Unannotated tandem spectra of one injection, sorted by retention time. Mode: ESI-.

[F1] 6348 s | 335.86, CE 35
M/Z,Relative
145.92,0.03
146.83,0.04
188.97,0.02
189.86,0.32
190.93,0.21
191.98,0.04
247.93,0.03
261.87,0.04
274.97,0.03
290.06,0.04
291.21,0.12
291.85,1.00
304.05,0.03
306.02,0.02
317.85,0.10

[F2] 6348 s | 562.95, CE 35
M/Z,Relative
474.68,0.14
488.86,0.12
489.66,0.08
495.88,0.08
500.91,0.06
510.86,0.07
516.64,0.23
517.78,0.40
518.80,1.00
519.81,0.64
521.68,0.08
526.51,0.13
532.78,0.24
534.33,0.13
535.49,0.11
538.97,0.08
540.97,0.08
541.67,0.23
544.66,0.08
549.28,0.08
553.84,0.16
558.18,0.08

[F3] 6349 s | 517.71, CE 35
M/Z,Relative
402.86,0.09
427.89,0.07
429.92,0.07
449.17,0.09
460.61,0.13
464.85,0.21
471.05,0.15
471.94,0.43
473.05,0.12
473.79,1.00
474.96,0.18
481.50,0.49
487.64,0.72
489.81,0.19
490.87,0.53
491.85,0.10
494.89,0.88
495.67,0.30
497.58,0.09
499.60,0.56
503.16,0.11
517.66,0.22

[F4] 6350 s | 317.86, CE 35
M/Z,Relative
127.80,0.09
171.97,1.00
243.98,0.04
255.94,0.02
271.93,0.07
273.93,0.69
287.84,0.08
289.63,0.02
299.87,0.03
302.19,0.02

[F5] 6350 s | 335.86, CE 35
M/Z,Relative
145.78,0.04
189.95,0.21
190.91,0.18
191.99,0.03
246.00,0.03
261.90,0.06
282.45,0.02
289.88,0.04
291.84,1.00
293.79,0.02
303.71,0.06
305.88,0.02
317.85,0.12
320.92,0.02

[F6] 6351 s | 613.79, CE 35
M/Z,Relative
437.99,0.12
467.93,0.16
507.83,0.29
523.73,0.66
526.56,0.10
529.35,0.16
532.19,0.11
538.68,0.10
555.75,0.32
568.56,0.18
569.64,1.00
570.85,0.30
571.96,0.09
582.31,0.08
584.75,0.23
586.18,0.19
586.79,0.34
590.56,0.31
591.26,0.14
592.13,0.24
595.55,0.29
599.31,0.20

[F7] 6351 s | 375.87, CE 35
M/Z,Relative
229.29,0.03
270.80,0.03
285.80,0.03
287.70,0.04
302.01,0.02
304.04,0.04
304.86,0.03
324.38,0.02
327.13,0.03
328.38,0.04
330.00,0.08
331.78,1.00
332.85,0.04
340.13,0.04
353.21,0.04
357.83,0.10
375.69,0.05

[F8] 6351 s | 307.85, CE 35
M/Z,Relative
217.93,0.03
263.78,1.00
289.93,0.19

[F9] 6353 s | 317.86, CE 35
M/Z,Relative
127.83,0.24
171.94,1.00
173.79,0.04
243.97,0.03
246.06,0.05
271.97,0.03
273.81,0.63
287.88,0.06
289.95,0.05
299.86,0.07
317.83,0.05

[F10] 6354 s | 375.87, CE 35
M/Z,Relative
230.03,0.06
289.87,0.03
303.70,0.03
313.82,0.03
318.90,0.03
330.10,0.05
331.82,1.00
332.84,0.03
345.84,0.09
346.99,0.02
348.01,0.09
348.80,0.02
353.49,0.10
357.90,0.06
360.24,0.03
375.68,0.02

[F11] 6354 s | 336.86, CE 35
M/Z,Relative
146.87,0.05
147.99,0.03
190.93,0.41
191.88,0.72
262.86,0.04
263.91,0.04
275.90,0.03
277.98,0.03
279.43,0.07
291.81,0.11
293.00,0.22
293.85,1.00
295.83,0.04
301.36,0.03
302.94,0.03
305.75,0.06
307.89,0.10
309.73,0.04
311.94,0.03
319.67,0.58
320.83,0.07
323.96,0.14

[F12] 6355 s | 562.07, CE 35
M/Z,Relative
415.94,0.14
472.08,0.13
472.99,0.33
473.73,0.12
487.80,0.21
500.72,0.17
505.82,0.10
515.77,0.33
516.41,0.38
517.74,1.00
518.76,0.58
525.80,0.37
526.76,0.23
527.43,0.14
530.87,0.13
531.81,0.19
533.28,0.12
534.84,0.10
539.76,0.26
543.45,0.19
544.88,0.19
552.61,0.15

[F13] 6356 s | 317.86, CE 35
M/Z,Relative
128.01,0.10
171.95,1.00
243.80,0.11
245.23,0.06
272.06,0.11
273.84,0.74
274.79,0.04
287.64,0.11
288.88,0.02
289.84,0.02
299.87,0.12
304.40,0.05

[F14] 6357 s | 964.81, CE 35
M/Z,Relative
724.17,0.18
818.34,0.50
855.74,0.25
859.25,0.20
874.34,0.58
877.43,0.48
878.58,0.32
890.54,0.48
893.63,0.21
903.62,0.46
918.69,0.46
919.51,0.61
920.35,1.00
921.33,0.18
929.56,0.25
932.46,0.56
935.88,0.66
937.28,0.44
941.91,0.39
946.10,0.40
948.71,0.39
951.71,0.22

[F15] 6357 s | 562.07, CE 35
M/Z,Relative
472.79,0.24
487.64,0.12
488.72,0.34
490.81,0.14
493.84,0.12
504.12,0.28
510.00,0.15
513.29,0.21
515.99,0.42
516.79,0.29
517.75,1.00
518.72,0.40
531.94,0.32
532.91,0.15
534.87,0.20
535.59,0.24
539.92,0.13
541.79,0.12
543.86,0.43
548.62,0.24
552.99,0.14
561.74,0.17

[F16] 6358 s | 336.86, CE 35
M/Z,Relative
146.96,0.12
147.98,0.02
190.89,0.78
191.93,0.96
220.00,0.03
263.90,0.14
269.16,0.05
279.75,0.04
291.77,0.12
293.74,1.00
295.97,0.04
302.14,0.03
305.89,0.17
310.45,0.05
311.83,0.05
312.65,0.02
314.26,0.05
319.80,0.78

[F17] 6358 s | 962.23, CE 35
M/Z,Relative
769.69,0.52
815.98,0.42
827.72,0.35
845.70,0.48
859.72,0.56
872.48,0.76
874.36,0.47
875.43,0.36
888.36,0.56
894.74,0.74
902.46,0.67
903.83,0.72
905.11,0.44
907.42,0.37
915.50,0.85
916.36,0.39
931.34,0.72
934.47,0.84
937.41,0.94
938.64,1.00
939.68,0.41
946.90,0.58

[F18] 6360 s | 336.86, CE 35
M/Z,Relative
146.84,0.13
190.84,1.00
262.84,0.14
290.92,0.03
292.89,0.71
318.88,0.04
319.83,0.08

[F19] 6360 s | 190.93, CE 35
M/Z,Relative
146.77,1.00

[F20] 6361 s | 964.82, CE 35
M/Z,Relative
728.65,0.23
803.47,0.17
818.88,0.31
858.46,0.35
874.69,0.48
875.46,1.00
880.67,0.24
890.48,0.44
891.46,0.55
918.62,0.23
919.36,0.44
920.47,0.36
922.24,0.15
927.70,0.63
928.35,0.26
935.25,0.35
937.58,0.24
939.61,0.88
941.21,0.40
942.42,0.31
946.68,0.34
959.70,0.47

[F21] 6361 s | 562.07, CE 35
M/Z,Relative
472.93,0.29
474.44,0.19
487.91,0.20
489.71,0.23
490.73,0.13
494.81,0.16
503.75,0.23
505.21,0.09
515.64,0.75
517.61,0.90
518.68,1.00
520.81,0.13
527.05,0.38
529.64,0.14
531.55,0.28
535.02,0.08
535.64,0.12
537.64,0.08
540.50,0.20
541.59,0.08
543.78,0.08
553.25,0.09

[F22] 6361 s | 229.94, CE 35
M/Z,Relative
114.93,0.02
139.88,0.06
155.77,0.02
156.90,0.02
168.73,0.05
172.03,0.03
183.96,0.02
185.92,1.00
202.95,0.07
211.90,0.04
213.79,0.03

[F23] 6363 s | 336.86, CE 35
M/Z,Relative
146.89,0.15
190.93,1.00
262.81,0.10
290.88,0.02
292.86,0.56
308.96,0.03
319.89,0.04

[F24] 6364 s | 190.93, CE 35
M/Z,Relative
146.80,1.00

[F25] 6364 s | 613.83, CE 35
M/Z,Relative
507.70,0.86
523.85,0.55
542.75,0.25
549.78,0.50
551.84,0.41
555.84,0.67
556.84,0.29
567.72,0.51
569.75,1.00
570.81,0.54
571.45,0.24
577.35,0.58
582.12,0.33
586.74,0.22
587.64,0.39
589.97,0.31
591.15,0.59
591.87,0.44
592.90,0.65
595.62,0.76
600.53,0.34
601.20,0.29

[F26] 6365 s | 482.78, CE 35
M/Z,Relative
312.90,0.06
336.85,1.00
397.68,0.09
408.74,0.27
431.29,0.15
437.28,0.10
438.13,0.15
438.92,0.16
439.67,0.48
441.80,0.08
447.73,0.14
452.14,0.05
452.80,0.12
455.30,0.14
457.89,0.11
460.02,0.25
460.90,0.23
461.82,0.05
464.67,0.18
465.73,0.05
473.95,0.17
482.46,0.11

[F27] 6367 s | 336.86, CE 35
M/Z,Relative
146.91,0.19
190.86,1.00
262.88,0.13
290.83,0.05
292.78,0.75
305.81,0.05
306.93,0.03
318.85,0.04
319.83,0.10

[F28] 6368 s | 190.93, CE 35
M/Z,Relative
146.89,1.00

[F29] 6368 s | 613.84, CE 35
M/Z,Relative
485.65,0.29
495.49,0.11
507.64,0.28
523.69,0.18
544.66,0.10
555.72,0.11
556.74,0.17
560.37,0.12
565.27,0.22
568.68,1.00
569.82,0.68
570.65,0.11
577.06,0.23
578.38,0.25
583.29,0.16
585.22,0.40
590.82,0.26
591.90,0.59
592.56,0.58
595.48,0.15
598.30,0.47
613.64,0.10

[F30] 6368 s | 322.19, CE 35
M/Z,Relative
130.03,0.17
176.99,0.06
193.89,0.05
222.01,0.46
222.88,0.14
237.15,0.29
247.92,0.17
263.97,0.11
265.01,0.08
277.13,0.11
277.94,0.48
278.97,0.77
291.94,0.18
294.34,0.94
295.12,0.06
295.79,0.05
303.81,0.36
304.81,0.17
306.18,1.00
307.26,0.77
312.79,0.08
322.48,0.18

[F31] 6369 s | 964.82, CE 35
M/Z,Relative
784.43,0.14
814.61,0.29
827.58,0.11
836.68,0.19
842.72,0.37
874.48,0.93
887.72,1.00
889.68,0.68
890.31,0.13
893.49,0.29
902.30,0.37
906.21,0.45
918.40,0.33
920.29,0.20
921.19,0.40
924.37,0.27
927.19,0.36
935.53,0.73
937.75,0.65
941.79,0.73
943.74,0.20
946.07,0.44

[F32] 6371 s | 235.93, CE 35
M/Z,Relative
117.90,0.02
145.82,1.00
189.83,0.02
191.36,0.04
192.03,0.05

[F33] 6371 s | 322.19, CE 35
M/Z,Relative
118.05,0.07
196.15,0.08
215.79,0.09
222.13,0.59
231.87,0.10
248.04,0.06
259.09,0.07
263.90,0.06
276.88,0.12
278.20,0.45
278.97,0.16
291.96,0.10
292.89,0.12
294.27,0.15
295.27,0.17
300.39,0.07
303.83,0.49
304.83,0.08
306.17,0.60
307.33,1.00
308.37,0.08
322.15,0.53

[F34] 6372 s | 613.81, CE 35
M/Z,Relative
479.43,0.19
507.76,0.12
511.00,0.11
523.69,0.31
539.89,0.17
543.06,0.21
547.36,0.39
554.90,0.19
558.72,0.17
565.44,0.13
569.63,1.00
570.67,0.27
586.56,0.34
591.01,0.43
591.63,0.29
594.51,0.16
595.69,0.84
598.69,0.10
600.81,0.28
603.99,0.24
604.62,0.21
605.46,0.17

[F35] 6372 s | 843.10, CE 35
M/Z,Relative
687.58,0.17
697.37,0.12
741.06,0.15
752.46,0.20
755.65,0.26
768.76,0.34
770.99,0.19
785.48,0.12
787.48,0.12
797.89,0.30
798.79,0.17
799.68,0.16
802.23,0.10
806.64,0.39
807.44,0.10
810.30,0.10
811.18,0.32
812.58,0.40
814.19,0.11
819.54,0.55
820.58,1.00
829.17,0.20

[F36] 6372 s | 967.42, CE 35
M/Z,Relative
821.58,0.14
822.31,0.28
823.64,0.07
831.57,0.24
859.70,0.18
877.31,0.52
879.29,0.11
892.31,0.10
893.36,0.16
895.55,0.09
898.57,0.38
907.53,0.14
920.71,0.13
924.78,0.92
931.97,0.08
936.54,0.28
937.58,0.23
938.54,0.07
940.96,0.13
944.36,0.65
945.79,1.00
953.52,0.74

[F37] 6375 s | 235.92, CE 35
M/Z,Relative
101.75,0.04
145.95,1.00
191.70,0.06

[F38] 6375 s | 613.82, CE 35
M/Z,Relative
507.71,0.45
523.82,0.20
542.19,0.18
547.27,0.25
556.73,0.23
560.30,0.30
564.69,0.24
567.68,0.16
569.07,0.53
569.93,0.94
575.28,0.26
576.34,0.54
577.52,0.90
578.37,0.42
584.04,0.27
586.32,0.24
591.33,0.74
592.52,0.58
595.53,1.00
598.25,0.14
605.28,0.29
613.58,0.23

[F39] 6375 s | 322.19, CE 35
M/Z,Relative
118.03,0.11
195.33,0.06
222.18,0.28
223.33,0.05
233.13,0.06
235.03,0.07
237.18,0.06
248.69,0.05
258.15,0.06
259.13,0.08
264.21,0.09
278.00,0.28
278.92,0.35
291.95,0.14
294.35,0.30
295.44,0.07
303.79,0.25
304.85,0.05
306.37,0.26
307.39,1.00
308.27,0.08
322.22,0.44

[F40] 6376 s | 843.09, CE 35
M/Z,Relative
696.64,0.11
745.57,0.20
752.32,0.39
753.31,0.10
768.73,0.56
777.06,0.12
781.71,0.09
785.66,0.24
789.76,0.17
796.03,1.00
797.50,0.47
798.67,0.28
799.62,0.36
806.48,0.16
807.76,0.12
811.22,0.73
812.60,0.16
815.39,0.31
820.48,0.75
824.75,0.18
829.36,0.09
830.52,0.20

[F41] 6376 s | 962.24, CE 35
M/Z,Relative
793.67,0.19
798.66,0.17
816.58,0.34
825.39,0.29
834.66,0.60
836.80,0.18
842.48,0.39
861.44,0.30
871.37,0.66
872.43,0.12
875.38,0.33
880.98,0.53
885.96,0.55
888.78,0.69
902.64,0.32
909.48,0.43
917.92,1.00
920.25,0.11
926.86,0.39
930.32,0.23
939.87,0.35
941.81,0.26

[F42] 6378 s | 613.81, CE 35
M/Z,Relative
468.92,0.22
539.97,0.19
540.97,0.16
542.59,0.25
544.01,0.40
557.84,0.41
568.10,0.26
570.70,0.41
575.32,0.31
577.04,0.77
583.02,0.19
585.22,0.27
586.66,0.34
589.66,0.44
590.43,0.57
592.00,0.80
595.78,0.22
596.49,0.47
599.99,0.53
600.77,0.56
604.57,1.00
605.34,0.28

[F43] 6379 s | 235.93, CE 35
M/Z,Relative
117.82,0.04
145.90,1.00
191.17,0.10
191.82,0.05
235.88,0.03

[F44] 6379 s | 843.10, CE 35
M/Z,Relative
609.42,0.30
706.71,0.09
753.35,0.17
758.16,0.06
769.59,0.90
789.43,0.44
796.37,0.06
798.12,0.48
798.75,1.00
799.46,0.09
803.34,0.61
807.61,0.16
815.77,0.28
816.86,0.06
819.71,0.14
820.76,0.35
824.88,0.10
827.82,0.07

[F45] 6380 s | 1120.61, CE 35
M/Z,Relative
972.61,0.43
973.63,0.27
1049.23,0.44
1050.33,0.46
1058.33,1.00
1075.39,0.46
1076.32,0.77
1092.00,0.44

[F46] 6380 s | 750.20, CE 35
M/Z,Relative
660.62,0.10
663.59,0.10
675.15,0.09
675.80,0.10
676.59,0.58
678.59,0.31
688.55,0.09
692.37,0.14
702.22,0.44
704.92,0.28
705.64,1.00
706.46,0.66
707.26,0.13
711.92,0.79
713.33,0.20
721.34,0.58
722.26,0.59
727.40,0.20
728.30,0.84
730.35,0.42
732.60,0.44
737.00,0.16

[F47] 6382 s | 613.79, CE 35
M/Z,Relative
279.78,0.43
451.83,0.12
467.62,0.22
479.62,0.12
497.61,0.27
507.77,0.50
511.77,0.18
523.68,1.00
539.71,0.26
540.54,0.36
545.01,0.16
551.07,0.18
553.17,0.30
555.09,0.15
568.86,0.75
569.95,0.23
581.78,0.29
582.46,0.28
585.12,0.44
595.57,0.58
596.30,0.64
604.04,0.56

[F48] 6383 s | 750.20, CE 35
M/Z,Relative
644.09,0.12
675.78,0.68
679.09,0.12
691.57,0.11
705.50,0.44
706.36,0.26
710.37,0.08
714.11,0.36
719.36,0.31
720.73,0.35
728.64,0.36
729.36,0.47
731.67,0.07
732.71,0.31
736.55,1.00
737.46,0.67
750.49,0.13

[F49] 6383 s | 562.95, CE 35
M/Z,Relative
431.86,0.09
472.75,0.63
501.89,0.51
507.93,0.12
509.78,1.00
518.61,0.09
519.86,0.49
520.64,0.20
534.60,0.12
535.84,0.12
536.94,0.31
539.78,0.61
541.31,0.36
544.76,0.28
548.58,0.11
549.45,0.28
562.76,0.93

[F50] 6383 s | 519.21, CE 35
M/Z,Relative
299.05,0.57
412.76,0.23
448.95,0.50
456.79,0.14
472.82,0.37
473.57,0.18
474.89,0.65
475.81,0.78
481.81,0.63
483.04,0.18
488.80,0.24
489.63,0.37
491.80,0.22
501.36,1.00

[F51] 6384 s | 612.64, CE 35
M/Z,Relative
524.67,0.25
556.51,0.43
560.31,1.00
568.45,0.12
580.53,0.10
582.51,0.24
584.96,0.19
594.67,0.31

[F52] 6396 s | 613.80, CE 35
M/Z,Relative
467.94,1.00

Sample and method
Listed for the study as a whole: food metagenome, blank sample
Acquired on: LTQ-FT (Thermo Fisher Scientific)
Sample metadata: organism: food metagenome; food: Honey
Data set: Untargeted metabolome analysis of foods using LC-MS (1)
